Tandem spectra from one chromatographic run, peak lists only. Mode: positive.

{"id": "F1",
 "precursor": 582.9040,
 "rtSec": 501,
 "ms2": [[115.1113, 9], [117.0917, 12], [173.1539, 27], [174.1577, 8], [231.1942, 10], [255.1532, 10], [311.2192, 11], [369.2610, 19], [371.2378, 15], [387.2732, 13], [389.2543, 11], [427.3002, 9], [429.2836, 15], [447.2929, 10], [485.3476, 10], [487.3230, 9], [563.3763, 10], [582.9039, 999]]}

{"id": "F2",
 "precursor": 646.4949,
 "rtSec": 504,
 "ms2": [[115.0734, 14], [135.1213, 25], [149.0939, 20], [167.1089, 14], [168.0705, 14], [177.1263, 15], [189.1143, 17], [195.0600, 15], [210.1315, 16], [227.1254, 19], [247.1731, 15], [279.1978, 24], [291.1552, 17], [309.2262, 14], [313.2783, 23], [333.1927, 14], [345.1954, 15], [347.2163, 100], [348.2188, 18], [361.1909, 19], [363.2090, 16], [373.2256, 27], [489.3619, 20], [643.4310, 18], [643.4696, 16], [644.4766, 23], [644.7090, 19], [646.4951, 999]]}

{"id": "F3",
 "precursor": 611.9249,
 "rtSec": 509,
 "ms2": [[115.1122, 14], [117.0912, 16], [173.1538, 47], [231.1943, 15], [311.2200, 12], [369.2645, 20], [371.2397, 16], [387.2728, 9], [389.2552, 12], [411.3648, 13], [427.3058, 11], [429.2805, 12], [445.3110, 12], [447.2947, 9], [485.3450, 10], [487.3188, 9], [563.3785, 15], [611.9265, 999]]}

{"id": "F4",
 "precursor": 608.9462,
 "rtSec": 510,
 "ms2": [[115.1123, 302], [117.0912, 254], [173.1533, 999], [174.1570, 105], [175.1339, 134], [231.1951, 245], [233.1728, 134], [255.1550, 91], [311.2181, 142], [369.2603, 229], [371.2408, 197], [387.2722, 176], [389.2528, 111], [427.3024, 83], [429.2798, 169], [430.2870, 82], [445.3172, 144], [447.2969, 95], [485.3434, 113], [487.3253, 80], [543.3823, 88], [545.3663, 99]]}

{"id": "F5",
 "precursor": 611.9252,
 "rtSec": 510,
 "ms2": [[115.1127, 15], [117.0921, 14], [173.1544, 32], [231.1963, 9], [289.2370, 9], [311.2206, 13], [369.2592, 10], [371.2400, 13], [372.2412, 9], [429.2800, 13], [447.2968, 9], [487.3232, 11], [505.3345, 15], [563.3762, 8], [611.9257, 999]]}

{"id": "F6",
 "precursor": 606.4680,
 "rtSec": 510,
 "ms2": [[115.1117, 346], [117.0913, 596], [173.1537, 999], [175.1349, 128], [209.0745, 66], [231.1953, 318], [233.1756, 202], [311.2186, 139], [313.1995, 79], [329.2271, 65], [347.2780, 104], [369.2607, 202], [371.2396, 237], [387.2680, 142], [389.2546, 71], [427.3067, 78], [429.2825, 214], [445.3144, 139], [485.3434, 73], [487.3264, 104], [503.3500, 127], [505.3335, 100], [543.3814, 154], [544.3864, 77], [563.3828, 116], [601.4271, 76], [603.4111, 95], [604.4111, 112]]}

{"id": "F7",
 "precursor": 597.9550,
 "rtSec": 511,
 "ms2": [[115.0772, 91], [115.1118, 386], [117.0912, 522], [149.0947, 107], [157.1199, 124], [173.1543, 999], [174.1557, 113], [175.1338, 163], [231.1959, 156], [233.1788, 161], [255.1553, 115], [311.2174, 150], [343.1920, 84], [345.2046, 172], [369.2633, 139], [371.2399, 311], [387.2719, 143], [388.2830, 113], [427.2993, 120], [429.2829, 241], [444.3071, 83], [445.3097, 242], [485.3458, 263], [487.3234, 84], [488.3247, 86], [543.3788, 105], [561.3984, 126], [595.4035, 97]]}

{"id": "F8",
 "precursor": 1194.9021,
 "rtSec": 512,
 "ms2": [[101.0973, 77], [115.1128, 360], [117.0925, 227], [145.0951, 33], [147.0462, 56], [157.1226, 75], [173.1536, 999], [174.1570, 97], [175.1336, 166], [189.1007, 41], [231.1958, 308], [232.1971, 46], [233.1741, 96], [251.1334, 47], [251.1870, 84], [265.1398, 38], [289.2352, 124], [290.2408, 39], [291.2165, 78], [298.2622, 34], [347.2792, 38], [367.2626, 43], [425.3048, 35], [493.3384, 38], [657.4699, 41], [1135.1008, 35], [1191.7529, 34], [1194.9041, 544]]}

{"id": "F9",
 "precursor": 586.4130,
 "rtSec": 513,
 "ms2": [[97.0678, 395], [125.0930, 571], [139.1087, 516], [149.0936, 604], [153.0894, 714], [157.1225, 417], [167.1068, 812], [209.1264, 428], [213.1172, 428], [227.1978, 428], [263.1643, 999], [275.1612, 626], [283.2549, 384], [293.1802, 472], [303.1578, 702], [305.1705, 406], [332.1645, 395], [333.1760, 417], [349.2638, 724], [375.9749, 395], [427.3558, 450], [428.3618, 582], [437.2797, 483], [489.3886, 395], [543.2603, 538], [549.4174, 395], [567.3843, 483], [582.8384, 450]]}

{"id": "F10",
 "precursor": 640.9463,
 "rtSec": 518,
 "ms2": [[115.1122, 20], [173.1535, 59], [174.1582, 8], [231.1950, 11], [311.2200, 13], [369.2626, 16], [370.2716, 8], [371.2395, 12], [389.2494, 8], [429.2832, 14], [445.3107, 8], [485.3408, 9], [543.3846, 7], [640.9462, 999]]}

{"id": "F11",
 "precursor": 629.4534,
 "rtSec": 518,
 "ms2": [[115.0747, 93], [115.1115, 369], [117.0916, 414], [118.0929, 110], [173.1540, 999], [174.1563, 141], [175.1315, 165], [197.1192, 74], [231.1951, 204], [233.1729, 215], [291.1573, 73], [311.2176, 165], [331.2220, 69], [369.2616, 240], [371.2380, 251], [387.2718, 125], [427.3009, 72], [429.2805, 209], [445.3129, 222], [485.3451, 143], [487.3251, 113], [503.3550, 114], [513.3536, 66], [543.3865, 188], [561.4016, 86], [601.4297, 103], [627.4680, 68], [629.4500, 110]]}

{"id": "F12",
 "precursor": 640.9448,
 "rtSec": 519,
 "ms2": [[115.1119, 15], [173.1528, 34], [231.1945, 12], [311.2195, 9], [369.2584, 12], [371.2384, 13], [429.2820, 14], [487.3224, 8], [640.9451, 999]]}

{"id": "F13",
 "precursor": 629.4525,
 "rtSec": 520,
 "ms2": [[115.1116, 489], [116.1157, 128], [117.0904, 543], [173.1539, 999], [174.1562, 247], [175.1322, 136], [231.1939, 191], [232.1977, 86], [233.1747, 178], [255.1563, 169], [311.2184, 330], [313.1962, 83], [333.1670, 101], [369.2605, 232], [371.2390, 323], [387.2694, 165], [389.2533, 84], [427.3007, 255], [429.2809, 228], [430.2849, 204], [445.3106, 180], [446.3117, 99], [485.3457, 148], [487.3217, 227], [503.3523, 127], [543.3809, 192], [601.4325, 139], [619.4374, 82]]}

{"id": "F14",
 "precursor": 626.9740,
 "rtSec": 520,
 "ms2": [[115.0743, 207], [115.1120, 317], [117.0912, 701], [173.1535, 999], [174.1570, 194], [175.1327, 321], [231.1954, 269], [233.1713, 130], [251.1887, 98], [255.1549, 146], [289.2421, 119], [291.1597, 115], [311.2180, 163], [312.2236, 126], [313.2021, 107], [329.2231, 103], [369.2613, 281], [371.2390, 368], [387.2686, 218], [427.3013, 239], [429.2785, 301], [445.3161, 178], [446.3219, 95], [487.3264, 173], [503.3554, 128], [543.3883, 114], [561.3973, 95], [601.4257, 124]]}

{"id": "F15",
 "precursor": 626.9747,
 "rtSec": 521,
 "ms2": [[115.0768, 146], [115.1118, 314], [116.1158, 139], [117.0909, 458], [135.1046, 89], [173.1540, 999], [174.1567, 184], [175.1334, 190], [229.1538, 106], [231.1952, 194], [233.1755, 230], [234.1752, 83], [255.1581, 122], [291.2180, 105], [311.2195, 142], [313.1977, 95], [369.2593, 200], [371.2394, 217], [387.2712, 134], [427.3047, 249], [429.2804, 230], [445.3073, 163], [485.3445, 168], [487.3230, 113], [543.3862, 130], [545.3590, 88], [561.3936, 87], [601.4258, 125]]}

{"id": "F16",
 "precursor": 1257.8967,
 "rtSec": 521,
 "ms2": [[115.1111, 20], [116.1158, 19], [121.1024, 19], [147.0493, 17], [159.1001, 19], [173.1541, 101], [174.1549, 62], [176.1334, 26], [207.1030, 20], [231.1941, 78], [232.1951, 33], [233.0956, 19], [233.1777, 16], [249.1456, 16], [260.1656, 18], [283.2659, 18], [289.2338, 32], [440.1061, 17], [520.3793, 17], [1224.5051, 17], [1227.9850, 17], [1229.0250, 17], [1252.9305, 19], [1253.9532, 50], [1254.9515, 46], [1255.7651, 16], [1255.9182, 31], [1257.8955, 999]]}

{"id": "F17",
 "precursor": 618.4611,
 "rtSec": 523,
 "ms2": [[117.0923, 104], [124.0893, 162], [155.0720, 78], [211.0935, 138], [225.0966, 108], [233.1781, 82], [233.2815, 91], [243.1372, 134], [257.1462, 102], [287.1623, 76], [297.1352, 78], [331.2220, 82], [332.1747, 89], [333.1683, 999], [334.1692, 162], [361.1988, 179], [361.2346, 102], [363.2155, 238], [363.3889, 84], [411.3598, 117], [461.3561, 99], [475.9755, 80], [540.0059, 149], [558.0110, 108], [559.5142, 93], [560.5187, 78], [615.4232, 140], [616.4166, 156]]}

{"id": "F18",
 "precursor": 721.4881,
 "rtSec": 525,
 "ms2": [[115.1135, 27], [117.0924, 35], [125.0959, 50], [173.1540, 77], [209.0789, 36], [211.0940, 32], [227.1310, 36], [231.1949, 57], [233.1752, 25], [239.1273, 87], [331.2054, 25], [363.2158, 28], [371.2422, 47], [389.2466, 33], [411.3620, 27], [429.2854, 33], [465.2474, 122], [466.2433, 48], [493.3458, 27], [503.3225, 26], [505.3479, 122], [506.3463, 37], [533.3803, 108], [534.3838, 59], [677.4662, 42], [718.4885, 74], [719.4952, 147], [721.4844, 999]]}

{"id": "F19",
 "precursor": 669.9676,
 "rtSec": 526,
 "ms2": [[115.1115, 13], [117.0907, 13], [173.1531, 47], [174.1578, 7], [231.1936, 13], [233.1774, 9], [311.2184, 17], [369.2607, 11], [371.2389, 13], [387.2745, 10], [389.2545, 7], [411.3613, 29], [417.2263, 8], [427.3043, 7], [429.2806, 20], [445.3131, 8], [485.3427, 9], [487.3263, 13], [601.4271, 7], [621.4174, 8], [666.4614, 12], [666.9564, 26], [667.4626, 10], [668.4547, 8], [669.9683, 999]]}

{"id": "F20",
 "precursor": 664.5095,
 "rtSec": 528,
 "ms2": [[115.0755, 88], [115.1124, 325], [117.0912, 430], [173.1541, 999], [174.1577, 158], [175.1336, 205], [231.1947, 365], [233.1757, 214], [283.2625, 396], [284.2660, 113], [289.2390, 108], [291.2151, 74], [311.2211, 176], [313.1971, 75], [369.2611, 188], [371.2403, 183], [387.2750, 101], [427.3054, 107], [429.2825, 239], [445.3105, 100], [447.2977, 86], [485.3474, 92], [487.3255, 124], [503.3559, 83], [561.3979, 77], [621.4208, 75], [661.4636, 202], [662.4670, 243]]}

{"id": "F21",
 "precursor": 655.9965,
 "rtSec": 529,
 "ms2": [[115.1118, 276], [117.0911, 588], [173.1183, 91], [173.1539, 999], [174.1565, 111], [175.1337, 133], [231.1943, 182], [233.0768, 74], [233.1728, 257], [311.2202, 215], [347.2139, 98], [369.2596, 123], [370.2714, 81], [371.2384, 154], [383.2451, 99], [399.2116, 128], [401.2291, 116], [427.3057, 118], [429.2830, 295], [445.3140, 83], [467.3689, 75], [485.3411, 139], [487.3275, 125], [488.3280, 80], [503.3542, 101], [543.3849, 88], [601.4233, 95], [619.4330, 90]]}

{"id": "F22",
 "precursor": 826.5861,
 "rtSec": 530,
 "ms2": [[115.0766, 396], [117.0952, 378], [149.1361, 639], [173.1220, 387], [213.1209, 468], [227.1273, 450], [228.1280, 387], [233.1731, 414], [337.2734, 468], [347.1903, 531], [411.3635, 459], [483.3621, 513], [491.3721, 999], [492.3655, 522], [493.3736, 459], [531.3642, 927], [532.3719, 513], [549.3734, 396], [561.4014, 405], [570.3357, 468], [599.5070, 432], [600.4998, 675], [771.6179, 630], [822.5881, 405], [823.5537, 657], [824.3378, 450], [824.5604, 675], [826.5859, 504]]}

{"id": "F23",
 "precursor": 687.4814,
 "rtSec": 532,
 "ms2": [[125.0976, 92], [149.0461, 118], [171.1364, 158], [173.1569, 99], [195.0992, 250], [199.1345, 97], [217.1442, 191], [227.1304, 166], [227.1992, 153], [311.2985, 127], [361.2361, 173], [369.2152, 94], [377.2331, 134], [401.2300, 454], [402.2324, 110], [403.2417, 230], [405.2257, 256], [429.2628, 97], [430.2630, 129], [433.2552, 191], [433.2923, 118], [511.3946, 123], [515.3710, 270], [516.3735, 212], [561.4132, 107], [653.4697, 99], [685.4957, 585], [687.4826, 999]]}

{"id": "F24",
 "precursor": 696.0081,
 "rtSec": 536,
 "ms2": [[115.1121, 530], [117.0911, 283], [173.1535, 999], [174.1591, 93], [175.1331, 116], [185.1344, 185], [214.1538, 104], [231.1947, 429], [232.2003, 84], [233.1731, 303], [255.1549, 116], [289.2380, 117], [311.2210, 73], [369.2622, 177], [371.2405, 298], [387.2680, 112], [427.3009, 75], [429.2815, 284], [445.3107, 119], [485.3434, 123], [487.3237, 182], [543.3883, 92], [561.3959, 75], [601.4272, 72], [679.4644, 97], [693.5013, 107]]}

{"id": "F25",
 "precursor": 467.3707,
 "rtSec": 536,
 "ms2": [[109.0862, 35], [149.1360, 34], [174.1315, 38], [233.2144, 39], [267.1572, 32], [287.3511, 38], [329.1740, 42], [348.1394, 36], [386.3389, 32], [393.3335, 55], [394.2966, 22], [425.0677, 32], [467.3707, 999]]}

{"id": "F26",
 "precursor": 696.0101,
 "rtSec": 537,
 "ms2": [[115.1124, 388], [117.0908, 193], [173.1540, 999], [174.1584, 61], [175.1325, 76], [185.1350, 69], [214.1544, 110], [231.1956, 296], [232.1981, 73], [233.1760, 154], [243.1754, 56], [289.2375, 85], [311.2189, 113], [313.1962, 65], [369.2607, 116], [371.2396, 215], [387.2713, 87], [427.3054, 77], [429.2833, 256], [430.2852, 70], [445.3110, 78], [485.3430, 88], [487.3242, 81], [503.3549, 71], [543.3877, 96], [601.4260, 57], [659.4741, 64], [679.4612, 80]]}

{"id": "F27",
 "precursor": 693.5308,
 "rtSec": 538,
 "ms2": [[115.1119, 421], [117.0915, 341], [173.1538, 999], [174.1568, 110], [175.1328, 171], [185.1333, 54], [231.1947, 346], [232.1981, 60], [233.1739, 198], [255.1559, 71], [289.2389, 128], [311.2201, 121], [347.2789, 67], [369.2601, 120], [371.2407, 188], [387.2695, 118], [389.2483, 61], [427.3029, 86], [429.2807, 153], [445.3116, 111], [485.3427, 95], [487.3216, 109], [543.3815, 68], [601.4273, 61], [621.4166, 60], [659.4711, 56], [679.4612, 67], [691.4886, 63]]}

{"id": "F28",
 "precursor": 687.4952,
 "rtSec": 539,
 "ms2": [[115.1124, 427], [117.0922, 376], [173.1538, 999], [174.1589, 112], [175.1321, 139], [231.1954, 274], [232.1991, 87], [233.1739, 160], [311.2185, 220], [312.2224, 76], [313.2009, 110], [369.2594, 366], [371.2391, 215], [387.2719, 122], [401.2288, 172], [402.2302, 136], [417.2227, 86], [427.3068, 146], [429.2739, 150], [431.2813, 88], [445.3134, 170], [485.3439, 118], [487.3239, 132], [543.3871, 144], [545.3675, 98], [685.4306, 86], [685.5004, 228], [687.5028, 200]]}

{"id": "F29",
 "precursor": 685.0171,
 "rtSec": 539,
 "ms2": [[115.1123, 547], [117.0901, 354], [173.1534, 999], [174.1584, 190], [175.1317, 128], [231.1953, 269], [233.1740, 278], [289.2401, 80], [311.2207, 128], [313.1988, 78], [369.2627, 221], [371.2408, 215], [372.2484, 100], [387.2700, 89], [401.2297, 501], [402.2353, 145], [403.2423, 94], [427.3026, 113], [429.2754, 313], [430.2740, 87], [431.2749, 74], [445.3146, 105], [485.3470, 85], [487.3201, 149], [543.3881, 176], [545.3725, 182], [659.4651, 92], [683.4710, 262]]}

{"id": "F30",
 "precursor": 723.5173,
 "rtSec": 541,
 "ms2": [[101.0952, 168], [115.0789, 170], [115.1139, 201], [117.0913, 295], [173.1534, 999], [185.1334, 165], [214.1547, 168], [231.1954, 379], [233.1749, 156], [234.1770, 168], [255.1545, 259], [283.2630, 153], [311.2213, 177], [369.2619, 201], [370.2625, 170], [371.2410, 292], [399.7695, 156], [427.3016, 192], [429.2844, 208], [443.2288, 185], [469.3227, 206], [553.4047, 160], [719.5057, 156], [720.5080, 338], [721.5175, 352]]}

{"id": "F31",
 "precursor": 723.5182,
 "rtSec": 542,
 "ms2": [[115.1103, 182], [117.0902, 361], [171.1324, 130], [173.1535, 999], [174.1577, 208], [175.1332, 173], [197.1175, 135], [214.1481, 145], [231.1958, 541], [233.1733, 280], [243.1812, 128], [272.1945, 135], [279.1165, 141], [283.2632, 323], [311.2207, 205], [371.2378, 242], [387.2725, 148], [411.3592, 165], [429.2809, 178], [430.2872, 186], [679.4706, 150], [720.5253, 184], [721.5210, 231]]}

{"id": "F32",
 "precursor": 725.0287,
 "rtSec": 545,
 "ms2": [[115.1115, 268], [117.0915, 362], [173.1539, 999], [174.1571, 83], [175.1328, 101], [185.1339, 207], [214.1549, 114], [231.1960, 337], [233.1758, 166], [289.2365, 110], [291.2129, 80], [311.2183, 105], [313.1986, 92], [369.2601, 176], [371.2401, 143], [387.2701, 100], [427.3033, 100], [429.2839, 132], [445.3117, 135], [487.3259, 81], [503.3529, 87]]}

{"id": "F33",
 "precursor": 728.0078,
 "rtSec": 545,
 "ms2": [[115.1111, 24], [117.0915, 10], [173.1538, 85], [174.1564, 11], [185.1340, 27], [214.1564, 14], [231.1946, 38], [233.1751, 16], [289.2370, 13], [311.2135, 12], [313.1965, 13], [347.2789, 14], [369.2628, 11], [371.2406, 25], [427.3034, 15], [429.2810, 24], [445.3123, 13], [485.3416, 15], [487.3230, 13], [543.3856, 9], [724.8346, 33], [725.1671, 69], [725.5029, 41], [725.8286, 27], [726.1698, 11], [726.4936, 16], [728.0081, 999]]}

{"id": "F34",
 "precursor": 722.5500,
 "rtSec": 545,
 "ms2": [[115.1118, 449], [117.0915, 346], [173.1534, 999], [174.1594, 148], [175.1331, 198], [185.1334, 147], [214.1525, 56], [231.1955, 321], [233.1741, 255], [255.1555, 64], [283.2587, 70], [289.2352, 113], [291.2152, 89], [311.2167, 133], [313.1969, 90], [369.2599, 130], [371.2422, 132], [387.2697, 76], [427.3026, 92], [429.2816, 189], [445.3111, 62], [485.3445, 59], [487.3215, 89], [679.4591, 73], [717.5186, 58], [719.5125, 95]]}

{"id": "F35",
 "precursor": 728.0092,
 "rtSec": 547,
 "ms2": [[115.1124, 21], [117.0913, 9], [173.1537, 52], [185.1339, 12], [214.1552, 12], [231.1954, 24], [289.2361, 7], [311.2197, 9], [369.2615, 9], [371.2398, 15], [387.2696, 8], [427.3001, 8], [429.2820, 11], [445.3095, 9], [485.3404, 7], [724.8365, 13], [725.1682, 18], [725.5024, 17], [725.8400, 11], [728.0095, 999]]}

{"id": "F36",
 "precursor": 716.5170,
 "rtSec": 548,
 "ms2": [[115.1122, 581], [116.1157, 84], [117.0912, 314], [173.1539, 999], [174.1568, 141], [175.1328, 145], [231.1931, 275], [232.1974, 89], [233.1747, 130], [255.1578, 222], [283.2607, 105], [289.2353, 78], [311.2212, 147], [313.1951, 99], [369.2603, 179], [371.2399, 247], [387.2729, 90], [427.3037, 93], [429.2806, 304], [431.2769, 88], [445.3102, 139], [485.3445, 114], [487.3256, 127], [503.3533, 125], [543.3857, 155], [601.4274, 133], [677.4808, 81], [714.4940, 87]]}

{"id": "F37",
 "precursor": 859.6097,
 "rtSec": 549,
 "ms2": [[117.0913, 669], [175.1327, 441], [233.1746, 525], [351.2251, 376], [380.2453, 444], [389.2517, 533], [409.2652, 606], [438.2864, 999], [447.2918, 685], [467.3055, 636], [467.8117, 609], [496.3271, 606], [496.8246, 439], [505.3335, 436], [525.3515, 498], [525.8496, 520], [554.3696, 704], [563.3786, 417], [583.3932, 550], [583.8945, 547], [612.4136, 520], [621.4203, 655], [670.4595, 336], [679.4592, 728], [737.5045, 555], [795.5420, 587], [853.5814, 777], [857.6200, 458]]}

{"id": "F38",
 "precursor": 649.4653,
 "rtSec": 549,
 "ms2": [[107.0850, 108], [147.1147, 106], [227.1261, 162], [255.1224, 108], [313.2014, 190], [334.1680, 166], [335.1819, 147], [347.2191, 119], [363.2162, 464], [371.2425, 147], [380.2528, 99], [389.2489, 155], [438.3081, 125], [439.4554, 112], [447.2908, 300], [449.2963, 119], [461.3579, 127], [466.8063, 179], [467.3108, 201], [496.3265, 229], [505.3377, 149], [525.3478, 153], [563.3813, 177], [583.8830, 101], [621.4188, 142], [646.4677, 479], [647.4789, 999], [649.4673, 524]]}

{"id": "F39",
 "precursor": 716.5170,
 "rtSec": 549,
 "ms2": [[115.1116, 491], [117.0921, 578], [173.1537, 999], [174.1558, 126], [231.1965, 185], [233.1723, 281], [255.1576, 110], [289.2374, 127], [291.2200, 110], [311.2193, 99], [369.2604, 145], [371.2398, 172], [387.2720, 179], [427.2996, 97], [429.2822, 149], [445.3107, 170], [447.2885, 86], [485.3461, 163], [487.3254, 182], [543.3849, 114], [601.4300, 109], [645.4504, 87], [646.4432, 83], [659.4764, 106], [713.5353, 132], [714.5121, 78], [714.5668, 91], [716.5183, 95]]}

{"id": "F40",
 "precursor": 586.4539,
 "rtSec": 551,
 "ms2": [[123.0338, 76], [133.0253, 80], [145.0882, 80], [149.0918, 142], [177.1751, 76], [193.1187, 100], [195.1046, 98], [197.1123, 76], [209.1158, 214], [243.1660, 98], [251.1654, 78], [261.1507, 80], [275.1232, 82], [277.1404, 225], [282.2770, 76], [291.1588, 80], [301.1779, 999], [302.1858, 122], [303.1528, 127], [303.1846, 125], [305.1720, 690], [306.1738, 82], [329.2093, 87], [331.1864, 127], [519.4010, 256], [583.4576, 160], [584.4607, 403], [586.4458, 222]]}

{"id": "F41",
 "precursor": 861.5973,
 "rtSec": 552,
 "ms2": [[99.0822, 188], [117.0912, 194], [157.1219, 178], [175.1325, 230], [186.1243, 208], [331.2084, 199], [371.2420, 181], [380.2492, 173], [389.2527, 257], [409.2648, 368], [438.2878, 289], [447.2916, 286], [467.3089, 438], [496.3249, 309], [505.3356, 226], [525.3503, 272], [525.8544, 299], [554.3721, 338], [583.3948, 291], [641.4301, 190], [670.4530, 211], [679.4576, 328], [737.5049, 271], [795.5460, 274], [853.5867, 178], [854.5959, 244], [859.6256, 221], [861.5966, 999]]}

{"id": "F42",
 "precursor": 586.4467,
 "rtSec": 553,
 "ms2": [[149.0984, 138], [156.0905, 90], [167.1058, 122], [209.1161, 135], [210.1206, 99], [215.1345, 78], [249.0895, 76], [275.1227, 241], [277.1442, 92], [300.1646, 131], [301.1774, 496], [302.1780, 117], [303.1527, 126], [303.1910, 154], [303.2215, 129], [305.1760, 131], [329.6643, 87], [331.1833, 101], [347.2186, 156], [451.3781, 131], [509.4081, 163], [510.4290, 85], [519.3976, 170], [583.4064, 124], [583.4556, 999], [583.9012, 135], [584.4552, 696], [586.4525, 94]]}

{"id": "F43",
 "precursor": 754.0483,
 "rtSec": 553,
 "ms2": [[115.1112, 305], [117.0924, 247], [173.1539, 999], [174.1565, 133], [175.1323, 277], [185.1376, 160], [227.1305, 99], [231.1932, 385], [233.1764, 163], [243.1751, 140], [283.2625, 225], [289.2384, 183], [309.2784, 103], [311.2159, 140], [325.2722, 176], [371.2355, 163], [429.2834, 110], [430.2900, 126], [446.3087, 99], [465.3587, 103], [469.3065, 106], [485.3488, 122], [487.3200, 145], [543.3848, 117], [601.4338, 98], [737.5190, 112], [751.5352, 170]]}

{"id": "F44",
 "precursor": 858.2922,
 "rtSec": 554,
 "ms2": [[115.0750, 667], [117.0919, 643], [175.1323, 545], [233.1758, 421], [283.2637, 347], [389.2515, 510], [409.2648, 377], [438.2867, 572], [438.7889, 456], [447.2928, 999], [467.3095, 428], [496.3304, 604], [496.8293, 547], [505.3359, 547], [525.3511, 648], [554.3739, 569], [554.8727, 403], [563.3737, 434], [583.3926, 390], [621.4154, 615], [641.4342, 410], [641.9392, 377], [679.4564, 469], [680.4626, 351], [737.5005, 646], [795.5422, 619], [853.5825, 659], [855.5864, 397]]}

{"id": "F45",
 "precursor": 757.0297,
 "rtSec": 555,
 "ms2": [[115.1126, 36], [117.0925, 48], [173.1537, 137], [174.1597, 10], [175.1323, 11], [185.1341, 13], [214.1541, 25], [231.1953, 33], [233.1734, 14], [243.1761, 15], [311.2204, 12], [347.2812, 12], [369.2631, 10], [371.2408, 31], [427.3029, 11], [429.2819, 24], [431.2770, 9], [445.3107, 14], [485.3473, 11], [487.3219, 15], [501.2814, 13], [503.3562, 10], [543.3826, 15], [659.4752, 10], [737.5060, 10], [757.0300, 999]]}

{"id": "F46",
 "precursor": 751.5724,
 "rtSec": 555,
 "ms2": [[115.1119, 499], [117.0911, 352], [173.1539, 999], [175.1329, 203], [185.1337, 80], [214.1568, 84], [227.2000, 98], [231.1943, 446], [232.2000, 82], [233.1753, 229], [243.1749, 88], [255.1579, 83], [289.2393, 129], [291.2168, 123], [311.2184, 292], [313.1940, 85], [369.2609, 166], [371.2405, 251], [387.2729, 105], [427.3061, 91], [429.2825, 209], [445.3155, 75], [485.3454, 74], [487.3252, 123], [545.3625, 99], [619.4456, 82], [748.5453, 81], [749.5527, 130]]}

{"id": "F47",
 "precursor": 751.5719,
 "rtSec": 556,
 "ms2": [[99.0802, 50], [115.1122, 345], [117.0911, 262], [173.1537, 999], [174.1557, 135], [175.1339, 159], [185.1362, 61], [231.1948, 296], [232.1980, 66], [233.1735, 243], [255.1586, 65], [289.2365, 75], [311.2178, 102], [347.2799, 52], [369.2615, 100], [371.2411, 140], [387.2709, 71], [427.3049, 66], [429.2783, 152], [445.3134, 67], [463.3671, 47], [485.3461, 97], [487.3250, 82], [503.3547, 55], [543.3869, 57], [601.4263, 70], [748.5405, 51], [749.5551, 103]]}

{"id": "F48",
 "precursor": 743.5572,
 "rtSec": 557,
 "ms2": [[115.0763, 124], [115.1114, 208], [117.0913, 391], [159.1405, 86], [173.1539, 999], [174.1567, 142], [175.1329, 298], [231.1953, 310], [233.1727, 291], [234.1758, 85], [309.2791, 157], [311.2195, 138], [369.2613, 113], [371.2389, 135], [401.2279, 200], [402.2347, 146], [427.2964, 190], [429.2816, 203], [485.2901, 224], [485.3459, 149], [486.2889, 124], [487.3170, 162], [503.3590, 122], [543.3870, 108], [561.3956, 91], [601.4304, 109], [677.4768, 81], [741.5413, 750]]}

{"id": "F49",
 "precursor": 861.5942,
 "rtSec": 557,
 "ms2": [[115.0757, 120], [117.0928, 142], [175.1336, 139], [186.1243, 127], [233.1758, 171], [380.2434, 125], [389.2515, 194], [409.2658, 200], [438.2861, 276], [447.2955, 209], [467.3109, 281], [467.8099, 119], [496.3278, 222], [496.8333, 190], [525.3511, 233], [526.3527, 116], [554.3690, 221], [563.3815, 129], [583.3878, 192], [612.4128, 127], [612.9075, 143], [641.4368, 188], [737.5038, 172], [795.5397, 188], [796.5447, 125], [853.5903, 171], [859.6182, 116], [861.5976, 999]]}

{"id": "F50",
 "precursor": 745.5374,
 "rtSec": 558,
 "ms2": [[115.1108, 236], [117.0912, 204], [173.1538, 999], [174.1585, 67], [175.1343, 168], [231.1956, 215], [233.1726, 167], [309.2798, 69], [311.2191, 134], [312.2240, 85], [369.2623, 139], [371.2374, 121], [387.2714, 100], [429.2817, 209], [430.2905, 97], [433.2174, 61], [445.3132, 126], [485.3450, 112], [486.2913, 106], [487.3265, 165], [543.3854, 81], [601.4249, 105], [602.4347, 87], [659.4810, 116], [724.8410, 97], [733.5046, 61], [742.5311, 70], [743.5427, 262]]}

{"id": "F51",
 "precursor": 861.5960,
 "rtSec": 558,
 "ms2": [[117.0933, 127], [175.1344, 133], [186.1246, 162], [313.1991, 128], [389.2499, 117], [409.2676, 196], [409.7703, 191], [438.2882, 354], [447.2923, 206], [467.3090, 241], [496.3280, 307], [496.8332, 211], [505.3338, 152], [525.3499, 211], [554.3723, 221], [554.8698, 187], [583.3932, 243], [583.8950, 196], [612.4166, 197], [621.4189, 136], [641.4334, 151], [679.4602, 165], [737.4999, 196], [795.5428, 256], [853.5848, 194], [854.5825, 118], [859.6111, 166], [861.5975, 999]]}

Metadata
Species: Homo sapiens
Acquired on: maXis
Side: Right
Extract: methanol 100%
Method: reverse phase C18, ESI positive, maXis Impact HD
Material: hand skin swab
Treatment: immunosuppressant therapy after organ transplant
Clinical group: transplant recipients, chronic illness
Time: clinic visit
Study: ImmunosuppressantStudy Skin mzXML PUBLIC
